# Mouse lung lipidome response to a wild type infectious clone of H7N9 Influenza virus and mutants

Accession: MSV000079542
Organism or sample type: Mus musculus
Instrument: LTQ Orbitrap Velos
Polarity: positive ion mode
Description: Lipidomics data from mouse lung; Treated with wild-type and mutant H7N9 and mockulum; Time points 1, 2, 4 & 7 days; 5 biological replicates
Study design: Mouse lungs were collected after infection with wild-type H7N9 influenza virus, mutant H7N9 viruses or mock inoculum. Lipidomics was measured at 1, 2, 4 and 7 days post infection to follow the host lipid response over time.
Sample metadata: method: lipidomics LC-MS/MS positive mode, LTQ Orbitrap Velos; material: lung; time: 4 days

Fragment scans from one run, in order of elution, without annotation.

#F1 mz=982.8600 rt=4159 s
strong (>30%): 982.8615
medium (5-30%): 653.7885 699.6382 964.2032 965.0916
weak (<5%): 311.2980 311.9596 549.6213 576.6169 600.6213 601.5641 602.5919 603.6323 627.6271 649.6223 650.5812 651.6074 652.6116 654.7862 656.6356 672.5541 675.7006 677.6934 697.7756 698.6375 700.5797 701.5875 702.6122 725.7307 726.5840 919.8610 924.2084 924.9131 941.0044 946.9161 966.1545

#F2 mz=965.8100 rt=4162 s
strong (>30%): 930.9198 947.9492 948.8256
medium (5-30%): 337.2700 405.2719 552.6433 563.5270 575.5110 577.7533 578.6501 604.5742 605.7305 616.5530 617.6888 618.7396 620.4849 623.6036 628.5663 649.6401 650.5854 651.8893 661.6395 664.7628 666.6033 685.6477 692.7134 709.8419 727.6781 874.9076 891.6904 906.1139 921.0707 923.9240 929.9042 934.0309 938.0380

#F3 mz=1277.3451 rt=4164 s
strong (>30%): 281.1133 341.0544 355.0895 356.0967 357.0623 429.0994 430.1662 431.1615 503.1816 504.2242 505.2653
medium (5-30%): 265.0618 267.0057 268.0656 282.1352 283.0947 295.1500 325.0868 326.0764 327.1268 328.0710 342.0517 343.1060 369.1493 416.0742 577.2743 578.3245 579.1633 1022.2380 1244.3164 1245.4950 1260.2717 1261.3169
weak (<5%): 371.1687 415.1124 1242.5669

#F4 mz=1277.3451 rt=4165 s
strong (>30%): 281.0171 341.0192 355.0433 356.0275 429.0782 430.0938 503.0724 504.0586
medium (5-30%): 264.9706 266.9684 282.0106 325.0281 326.2020 327.0470 342.0388 415.0877 415.9988 577.2596 578.2216 1243.8983 1244.7941 1260.3778
weak (<5%): 267.9441 295.1643 296.1950 328.0284 339.0150 358.9450 369.1843 370.0935 430.8691 651.0869 799.9681 1022.2913 1038.3513 1259.4114

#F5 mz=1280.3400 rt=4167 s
strong (>30%): 281.1205 282.0869 282.9966 326.9805 341.0933 355.0909 356.0419 357.1414 429.1570 430.2670 431.0998 503.1878 504.1633 505.1533 506.2008 1247.1163
medium (5-30%): 266.9753 284.3085 325.0379 341.9825 342.9417 344.0099 358.2320 359.0785 370.0687 415.1016 417.0031 432.0453 433.1709 507.2475 579.3224 1024.1907 1220.5321 1245.9248 1262.3833 1263.2113

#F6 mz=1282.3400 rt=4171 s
strong (>30%): 281.0313 282.0374 283.0091 341.0926 343.1649 354.9935 356.0692 356.9998 429.1646 430.1699 431.1402 432.1473 433.1336 505.1988 506.2560 507.1962 1265.2988
medium (5-30%): 269.0181 283.9996 325.0097 326.1681 342.0217 344.0662 345.0873 358.1938 359.0554 418.1050 433.9731 504.2044 949.3474 1170.2444 1222.4163 1237.5492 1247.7377 1248.7390 1249.4171

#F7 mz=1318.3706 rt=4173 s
strong (>30%): 1301.2798
medium (5-30%): 333.2295 361.1225 482.4407 573.4742 595.8460 648.4581 703.5940 770.6313 840.7860 849.7495 864.6749 877.8448 912.8732 914.7153 1055.0686 1062.9014 1064.0432 1065.5688 1074.2166 1075.7067 1104.2417 1161.3077 1218.3875 1232.3942 1241.7258 1259.5717 1266.2285 1290.1837 1302.5548 1303.5955
weak (<5%): 714.7282 977.7495

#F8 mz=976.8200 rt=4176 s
strong (>30%): 959.8436
medium (5-30%): 627.6133 628.5872 629.6301 630.6136 631.6273 653.6235 654.6428 655.6062 674.6135 675.6849 677.6262 679.5964 941.8568
weak (<5%): 313.3104 314.2818 340.3310 341.3275 342.2752 599.6553 601.6716 625.7344 626.6852 633.7328 648.5792 649.6615 650.6278 651.6768 652.7134 656.6664 657.6849 673.6833 676.6198 702.7102 703.6854 960.7944

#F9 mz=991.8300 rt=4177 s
strong (>30%): 932.0332 973.9414 974.9697
medium (5-30%): 254.2522 603.6067 606.6257 611.4390 617.6960 629.0083 642.7117 644.6222 659.7145 663.6552 664.6980 665.6896 666.8652 685.6411 687.5645 690.5607 693.6891 718.6604 759.6958 777.8248 831.7294 877.7883 891.0482 911.9879 914.6602 920.9130 928.9564 932.9996 946.9999 950.0237 956.1157 957.1107 975.6466

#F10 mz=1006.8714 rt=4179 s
strong (>30%): 674.6915 676.6602 724.7283 750.6478 988.9532 989.8403
medium (5-30%): 417.3691 577.6561 578.5026 604.6725 625.7136 626.6018 629.6528 646.6699 647.6385 655.0052 672.6664 673.5872 675.6816 677.7393 678.8813 695.5463 696.6714 698.6255 700.7097 701.6331 702.7192 721.5852 722.7206 723.7698 726.6439 749.9777 792.9822 932.7258 946.7010 947.9365

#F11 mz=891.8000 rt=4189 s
strong (>30%): 891.8063
medium (5-30%): 552.5699 553.4678 576.6537 578.5978 591.5064 592.5223 609.5939 611.5908 618.5708 635.6845 831.8502 873.8253 874.7903
weak (<5%): 329.2021 437.3225 532.6014 535.0133 535.6690 550.5304 551.5568 560.4515 574.5377 577.4263 579.6370 590.5798 597.7246 604.5900 619.6842 620.5520 621.6110 625.5300 663.5027 717.7594 832.7147 856.8450

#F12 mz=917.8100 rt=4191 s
strong (>30%): 575.6359 601.5892 617.6215 618.6090 882.8795 899.9266 900.8895
medium (5-30%): 352.2333 549.7395 551.5853 576.7116 577.6913 579.5663 590.6774 602.6342 603.6302 604.5881 611.7227 615.5519 616.9114 619.5485 620.6025 621.4681 635.7535 637.6167 641.8531 647.6904 649.5717 660.5770 661.5718 855.0623 857.4854 864.7501 872.9130 899.1948 901.6211
